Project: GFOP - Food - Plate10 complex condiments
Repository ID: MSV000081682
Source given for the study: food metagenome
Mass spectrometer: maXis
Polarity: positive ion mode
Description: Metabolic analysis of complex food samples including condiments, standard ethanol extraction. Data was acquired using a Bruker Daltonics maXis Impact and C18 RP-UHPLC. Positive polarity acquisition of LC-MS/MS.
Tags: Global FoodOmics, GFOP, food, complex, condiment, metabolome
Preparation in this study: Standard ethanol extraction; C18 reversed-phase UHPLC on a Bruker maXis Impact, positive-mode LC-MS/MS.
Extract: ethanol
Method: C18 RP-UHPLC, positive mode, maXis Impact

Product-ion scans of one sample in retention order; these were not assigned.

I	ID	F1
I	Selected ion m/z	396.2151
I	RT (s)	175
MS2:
{86.0996, 3}
{124.9976, 13}
{184.0721, 100}
{185.0764, 8}
{209.1115, 5}
{211.1306, 14}
{318.1890, 6}
{336.1922, 7}
$$$$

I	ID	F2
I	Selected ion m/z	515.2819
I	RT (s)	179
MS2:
{209.1149, 70}
{210.1161, 9}
{267.1228, 5}
{269.1350, 100}
{270.1412, 18}
$$$$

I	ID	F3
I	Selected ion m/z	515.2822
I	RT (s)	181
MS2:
{209.1137, 62}
{210.1190, 9}
{267.1194, 5}
{269.1351, 100}
{270.1384, 21}
$$$$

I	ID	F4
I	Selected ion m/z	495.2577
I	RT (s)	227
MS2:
{191.1044, 3}
{193.1189, 26}
{194.1249, 3}
{205.0823, 30}
{206.0867, 4}
{207.0994, 7}
{251.1264, 5}
{253.1410, 22}
{265.1041, 100}
{266.1082, 10}
{267.1204, 15}
{269.1311, 4}
$$$$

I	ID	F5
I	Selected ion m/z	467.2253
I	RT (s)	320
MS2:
{195.0626, 29}
{196.0668, 4}
{255.0850, 5}
{347.1823, 100}
{348.1856, 21}
{349.1867, 3}
{407.2046, 50}
{408.2086, 13}
{467.2246, 4}
$$$$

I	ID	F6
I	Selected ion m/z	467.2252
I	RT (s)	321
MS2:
{195.0628, 30}
{196.0663, 3}
{255.0836, 4}
{347.1824, 100}
{348.1859, 22}
{349.1884, 3}
{407.2035, 36}
{408.2066, 10}
$$$$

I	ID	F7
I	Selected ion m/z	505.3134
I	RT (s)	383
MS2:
{93.0708, 5}
{121.0985, 6}
{135.1149, 9}
{149.0940, 5}
{153.1322, 5}
{207.1003, 20}
{261.1829, 6}
{293.1307, 9}
{293.1690, 23}
{295.1562, 9}
{385.2407, 7}
{443.2406, 9}
{443.2809, 23}
{445.2220, 5}
{445.2929, 100}
{446.2955, 27}
{447.2855, 6}
{503.3056, 6}
{505.3155, 18}
$$$$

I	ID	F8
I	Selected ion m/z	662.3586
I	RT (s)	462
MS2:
{135.1175, 19}
{151.1131, 12}
{153.1272, 8}
{184.0727, 10}
{195.0622, 51}
{235.1299, 8}
{255.0845, 69}
{317.1696, 9}
{329.1714, 13}
{347.1835, 100}
{348.1867, 26}
{389.1976, 35}
{390.1994, 7}
{407.2025, 83}
{408.2062, 22}
{409.2011, 8}
{449.2117, 15}
{467.2289, 21}
{481.2953, 11}
{541.3104, 30}
{542.3196, 12}
{599.3195, 8}
{599.3737, 9}
{601.3312, 45}
{602.3362, 14}
{603.3499, 8}
{622.0283, 10}
{662.3488, 14}
$$$$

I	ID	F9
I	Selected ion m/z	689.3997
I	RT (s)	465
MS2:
{123.1168, 1}
{135.1159, 3}
{139.1097, 1}
{153.1234, 1}
{184.0739, 1}
{221.1096, 1}
{281.1409, 1}
{357.2036, 1}
{417.2289, 1}
{459.2527, 1}
{567.3228, 1}
{569.3659, 1}
{570.3536, 1}
{627.3883, 2}
{629.3467, 1}
{631.3984, 1}
{633.4103, 1}
{687.3627, 3}
{687.4053, 2}
{689.4016, 100}
$$$$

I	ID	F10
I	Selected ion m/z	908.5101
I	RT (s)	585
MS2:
{104.1095, 3}
{283.0199, 15}
{284.0008, 7}
{303.9871, 6}
{305.9797, 100}
{306.9822, 14}
{307.9814, 3}
{603.5358, 4}
{604.5330, 4}
{627.5338, 4}
{629.5504, 8}
{908.5092, 57}
$$$$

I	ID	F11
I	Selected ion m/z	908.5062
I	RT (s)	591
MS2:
{104.1065, 4}
{283.0175, 12}
{283.9963, 6}
{303.9902, 6}
{305.9805, 100}
{306.9812, 14}
{307.9840, 6}
{629.5517, 6}
{908.5063, 47}
$$$$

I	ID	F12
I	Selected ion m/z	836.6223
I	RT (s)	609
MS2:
{184.0729, 100}
{185.0767, 7}
{653.5458, 7}
{655.5672, 22}
{656.5660, 7}
{836.6184, 14}
$$$$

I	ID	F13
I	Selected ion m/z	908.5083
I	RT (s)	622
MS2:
{268.0028, 4}
{283.0168, 9}
{283.9983, 7}
{303.9888, 3}
{305.9799, 100}
{306.9818, 19}
{307.9792, 4}
{341.3082, 3}
{627.5255, 4}
{629.5504, 4}
{908.5079, 57}
$$$$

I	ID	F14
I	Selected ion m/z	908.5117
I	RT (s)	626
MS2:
{283.0168, 10}
{283.9990, 6}
{303.9915, 4}
{305.9804, 100}
{306.9807, 16}
{307.9786, 4}
{629.5561, 6}
{908.5085, 47}
$$$$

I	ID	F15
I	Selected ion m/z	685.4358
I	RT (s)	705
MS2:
{665.4579, 1}
{685.4355, 100}
$$$$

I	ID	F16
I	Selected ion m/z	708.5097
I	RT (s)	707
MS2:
{439.2033, 9}
{495.2684, 65}
{496.2744, 23}
{497.2644, 3}
{551.3298, 93}
{552.3331, 40}
{553.3412, 6}
{607.3904, 100}
{608.3932, 38}
{609.3967, 17}
{663.4542, 97}
{664.4573, 45}
{665.4575, 11}
$$$$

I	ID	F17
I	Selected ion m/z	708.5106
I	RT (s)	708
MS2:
{439.2007, 16}
{440.2065, 4}
{495.2665, 97}
{496.2665, 26}
{497.2674, 5}
{551.3282, 100}
{552.3317, 43}
{553.3350, 9}
{607.3930, 92}
{608.3962, 41}
{609.3975, 9}
{663.3546, 4}
{663.4541, 83}
{664.4567, 41}
{665.4632, 9}
{705.7819, 4}
{706.5313, 4}
{708.5200, 6}
$$$$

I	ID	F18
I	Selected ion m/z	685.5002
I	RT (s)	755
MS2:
{617.5126, 100}
{618.5132, 50}
{619.5231, 13}
$$$$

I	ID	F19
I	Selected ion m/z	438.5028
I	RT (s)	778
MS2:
{193.0751, 5}
{438.5037, 100}
$$$$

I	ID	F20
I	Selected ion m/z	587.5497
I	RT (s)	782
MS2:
{585.4092, 1}
{587.5491, 100}
$$$$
